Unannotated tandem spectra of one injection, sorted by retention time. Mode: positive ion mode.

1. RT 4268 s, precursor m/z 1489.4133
mz,intensity
606.8754,30
608.5962,62
609.8076,41
740.2504,14
762.0151,20
782.8727,20
804.8594,16
860.9447,25
878.9431,23
879.8169,30
881.0850,100
882.1195,66
899.8911,22
902.8627,29
971.0610,25
1030.4447,16
1205.3176,14
1233.1660,15
1243.4061,17
1453.4514,23
1457.6729,19
1468.0740,18

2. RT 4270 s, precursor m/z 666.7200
mz,intensity
119.8832,8
138.8886,11
221.9341,10
244.8304,9
275.8283,10
338.3785,19
339.3820,15
340.3858,13
352.3945,17
353.3972,21
356.3877,71
357.3914,100
358.3951,69
583.4426,8
608.6703,14
620.4273,9
622.2244,11
638.2537,11

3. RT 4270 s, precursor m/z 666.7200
mz,intensity
339.1409,18
372.4456,7
512.7155,12
548.8101,6
566.8093,9
568.8182,7
578.5369,12
579.4572,5
606.8874,5
607.7957,19
608.5766,7
610.0333,8
610.7957,14
620.9651,5
631.3415,6
647.9561,47
648.8168,100
649.8362,28

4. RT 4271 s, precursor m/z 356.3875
mz,intensity
102.9640,3
113.0881,3
141.0734,3
177.2140,3
268.1566,7
270.1745,5
282.7834,2
285.2760,3
294.2299,2
295.2443,5
296.2294,10
297.1372,8
298.3739,3
300.3404,5
302.0749,2
311.1481,2
313.1928,3
314.1178,3
328.3685,2
339.3700,100
340.0762,4
340.7597,2

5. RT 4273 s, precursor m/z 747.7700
mz,intensity
184.1119,7
243.2235,7
284.3214,4
407.6995,2
424.4937,2
439.4591,3
606.8185,21
634.9039,5
645.8826,3
687.9166,5
689.7520,9
690.9795,3
691.7610,5
703.9913,2
711.9352,13
715.8768,5
728.8812,14
729.9353,100
730.9044,13
731.9119,2

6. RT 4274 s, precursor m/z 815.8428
mz,intensity
184.0999,29
533.7346,3
547.6271,5
559.6158,3
561.6519,18
587.8577,3
608.8416,4
609.8600,9
630.4078,3
743.8441,2
745.8090,3
755.9835,9
757.0299,3
758.0073,10
759.8274,33
771.9662,8
774.0415,3
780.0095,17
784.1345,6
797.9672,100
798.7490,7
799.7720,6

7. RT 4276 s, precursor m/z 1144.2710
mz,intensity
505.4420,16
536.8876,22
541.5972,17
582.6777,76
583.4520,55
610.7226,20
619.6912,23
622.0414,17
649.7963,15
891.5195,27
892.6901,48
947.8158,16
958.0831,18
968.0496,23
1018.1278,32
1054.0905,16
1084.2516,46
1086.3580,18
1088.3236,38
1098.3668,23
1126.4606,100
1127.3314,16

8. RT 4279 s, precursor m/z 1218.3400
mz,intensity
296.3306,2
297.3324,1
352.3918,2
353.3963,1
591.6629,2
608.6688,50
609.6728,100
610.6766,49

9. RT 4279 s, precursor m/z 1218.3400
mz,intensity
591.7945,1
608.8561,50
609.8214,100
610.7855,53
611.5161,2

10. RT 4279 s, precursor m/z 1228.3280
mz,intensity
606.8495,17
608.8311,78
610.5397,12
620.8179,100
621.6282,15
624.7972,56
625.6741,59
638.6820,9
641.7568,20
652.7595,44
653.7111,33
655.3275,15
665.6334,20
666.9679,13
667.6854,15
671.8413,14
677.8566,9
1170.3519,20
1196.4263,15
1210.3176,33
1211.3419,9
1219.9891,12

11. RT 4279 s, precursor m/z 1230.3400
mz,intensity
157.9651,2
245.8926,3
259.8843,2
296.3320,12
300.3253,10
310.3466,5
328.3461,3
338.3801,3
352.3934,16
356.3875,10
476.1894,2
538.6045,4
590.6660,6
592.6409,4
604.6743,4
608.6689,100
622.6851,94
653.5472,2
685.7794,3
756.9725,3
1182.4653,3
1212.5521,3

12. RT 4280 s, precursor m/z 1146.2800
mz,intensity
538.7013,52
552.8124,11
564.6523,3
566.8058,7
582.6274,5
594.8730,13
608.8810,100
610.0481,3
622.9841,4
641.1536,3
770.0404,4
893.6119,5
897.8821,3
904.2319,4
1034.2341,3
1072.3636,5
1073.1461,4
1086.6154,4
1090.0703,3
1114.2434,4
1128.3351,20
1129.3888,4

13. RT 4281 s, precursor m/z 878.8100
mz,intensity
550.6528,2
551.6501,2
577.6553,30
578.6527,96
579.6329,100
580.6727,4
603.6964,7
604.6930,35
605.6564,41
606.7200,3
607.7218,2
632.8757,1
633.7355,1
646.9651,1
692.9722,2
822.8575,1
844.0221,1
860.8883,4
861.9548,30

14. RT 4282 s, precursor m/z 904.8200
mz,intensity
576.7117,2
577.6375,2
579.7714,2
580.7724,1
581.6589,1
603.7045,27
604.6631,92
605.6474,100
606.6610,2
607.6941,1
632.7484,2
633.7872,2
870.0923,1
886.0876,1
887.1510,5
887.9666,31

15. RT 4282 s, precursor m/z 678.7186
mz,intensity
300.3287,8
314.3813,3
323.3570,100
338.3925,39
339.4034,2
340.3756,20
341.4176,21
370.4462,4
384.4211,2
426.5030,7
440.6519,3
576.8477,4
608.9417,2
618.7630,2
620.8461,3
622.4084,2
646.7669,2
648.9127,8
660.7510,34
661.8123,22

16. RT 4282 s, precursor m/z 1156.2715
mz,intensity
541.6150,7
543.4067,11
560.7362,6
568.5825,14
569.5416,18
595.7231,11
596.5765,14
618.7683,8
721.0188,6
783.9628,9
788.9800,8
802.8774,7
924.2618,8
1024.3495,10
1044.4075,9
1045.9624,8
1046.7100,8
1055.3733,10
1096.4777,9
1129.3281,7
1138.3242,100
1140.3079,8

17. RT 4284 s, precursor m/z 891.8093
mz,intensity
535.6489,26
551.6848,16
553.6370,38
566.6528,22
576.7291,22
577.7645,23
579.6867,11
589.8223,11
590.6532,13
591.7467,34
592.7412,41
593.8229,18
603.8688,32
604.8420,26
605.8272,17
606.7491,21
810.6277,12
835.8584,37
860.1736,12
873.1663,38
874.0227,82
875.1038,100

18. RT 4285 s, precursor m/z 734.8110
mz,intensity
184.0731,1
268.2999,1
296.3311,1
450.5023,1
464.5191,1
478.5345,10
479.5379,2
482.5292,1
506.5655,9
507.5683,2
510.5604,1
534.5972,3
535.5999,1
562.6296,1
716.8011,5
717.8035,2
734.8101,100

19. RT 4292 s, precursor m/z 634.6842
mz,intensity
561.7808,22
562.7208,32
616.7850,100
617.5322,12

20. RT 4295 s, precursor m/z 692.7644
mz,intensity
139.1855,2
153.1516,4
183.0624,1
300.3663,7
328.4043,6
368.3800,1
370.2867,39
576.7913,2
634.6605,1
660.8793,1
674.8660,26
675.8478,100
676.5728,3

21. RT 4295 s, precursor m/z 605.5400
mz,intensity
135.1269,11
149.1869,10
150.1898,4
151.1785,6
163.1981,5
265.3085,100
266.2863,73
267.2651,21
321.3350,20
322.3587,18
323.3458,7
339.4025,13
341.2901,7
347.3053,4
348.3423,4
530.5856,19
531.7480,12
548.7668,7
549.7308,4
576.8548,12
577.7873,9
586.7343,5

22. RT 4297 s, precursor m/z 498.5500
mz,intensity
180.2298,7
182.1552,6
193.1482,6
199.2261,6
241.8148,6
298.3422,9
300.3256,24
301.3295,100
302.3321,62
312.3533,13
338.3844,7
339.3793,14
340.3843,23
394.2507,6
418.4269,5
434.6946,6

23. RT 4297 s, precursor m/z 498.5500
mz,intensity
301.3634,100
367.3003,2
451.5103,1

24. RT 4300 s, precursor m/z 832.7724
mz,intensity
96.0272,23
98.9108,20
98.9717,18
115.8914,18
141.1336,19
156.1717,18
167.0776,18
179.0215,21
184.0728,99
222.2679,20
229.2551,22
239.2329,23
328.3485,20
461.8161,21
508.6897,19
677.1990,21
814.8757,100

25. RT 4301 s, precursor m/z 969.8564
mz,intensity
631.7850,3
649.8108,4
650.8758,6
667.7867,9
668.7379,9
669.8561,4
688.8616,7
867.8651,3
883.1204,3
896.1022,4
909.3955,5
910.0890,3
911.4584,5
912.2681,7
913.3297,6
914.0573,9
923.9131,6
934.2301,9
937.4355,7
951.1429,39
952.1182,100
953.1288,22

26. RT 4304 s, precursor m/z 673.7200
mz,intensity
151.1235,7
179.1854,3
193.2101,7
337.3912,5
379.4619,5
419.3947,3
421.4823,8
449.5257,5
463.5269,8
477.5558,8
519.6548,8
533.6686,8
547.6910,9
561.7213,10
575.6766,8
589.8197,14
603.7486,9
617.7503,8
629.8120,4
646.9458,5
655.7878,100
656.8886,11

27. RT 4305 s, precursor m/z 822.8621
mz,intensity
523.0975,12
523.7023,27
549.6170,58
551.6753,43
576.8037,8
577.7260,33
716.0667,8
740.0507,11
750.9619,7
758.0129,18
762.8184,9
764.7487,11
765.9924,10
767.0629,15
769.9391,21
773.9945,8
775.7344,7
787.9797,14
804.0341,7
804.9836,100
805.9817,46
808.0963,12

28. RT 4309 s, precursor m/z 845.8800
mz,intensity
184.0315,5
518.6739,4
561.7789,9
576.7898,3
577.8257,10
608.7690,27
609.7808,100
660.8087,11
771.8794,3
775.8894,3
783.9355,3
785.8370,6
786.8267,3
789.0540,9
789.8870,41
800.0117,5
809.8547,9
810.9714,7
813.9862,4
818.0918,5
827.9082,100
828.8290,16

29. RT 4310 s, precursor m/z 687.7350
mz,intensity
393.4612,8
407.4729,12
418.4865,10
419.5139,8
432.4644,9
449.5263,13
463.5623,9
477.5341,12
491.6693,12
505.6044,17
519.7379,14
533.6353,12
547.6625,14
561.7242,12
575.7489,9
589.8281,12
603.8079,11
617.7703,13
631.7861,12
669.0934,10
669.8419,100
670.7645,7

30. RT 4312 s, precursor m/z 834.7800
mz,intensity
510.8347,7
535.7347,22
539.7759,8
549.6709,23
550.7522,14
561.6740,31
563.7581,22
566.8427,17
567.7827,10
576.7137,14
577.6876,23
578.9724,13
589.6273,15
594.7484,15
776.8555,9
779.2412,7
788.0837,9
789.0978,8
803.0148,12
816.1565,16
817.0239,100
818.0818,64

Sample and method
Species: Homo sapiens
Instrument: LTQ Orbitrap Velos
Study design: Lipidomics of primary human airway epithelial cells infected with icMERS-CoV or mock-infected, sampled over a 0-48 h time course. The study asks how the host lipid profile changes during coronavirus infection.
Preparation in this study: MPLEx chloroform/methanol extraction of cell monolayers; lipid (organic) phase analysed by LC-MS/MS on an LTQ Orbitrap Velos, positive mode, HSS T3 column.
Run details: method: lipidomics LC-MS/MS positive mode, HSS T3 column, LTQ Orbitrap Velos; treatment: mock infection; material: primary human airway epithelial cells; time: 48 h
Dataset: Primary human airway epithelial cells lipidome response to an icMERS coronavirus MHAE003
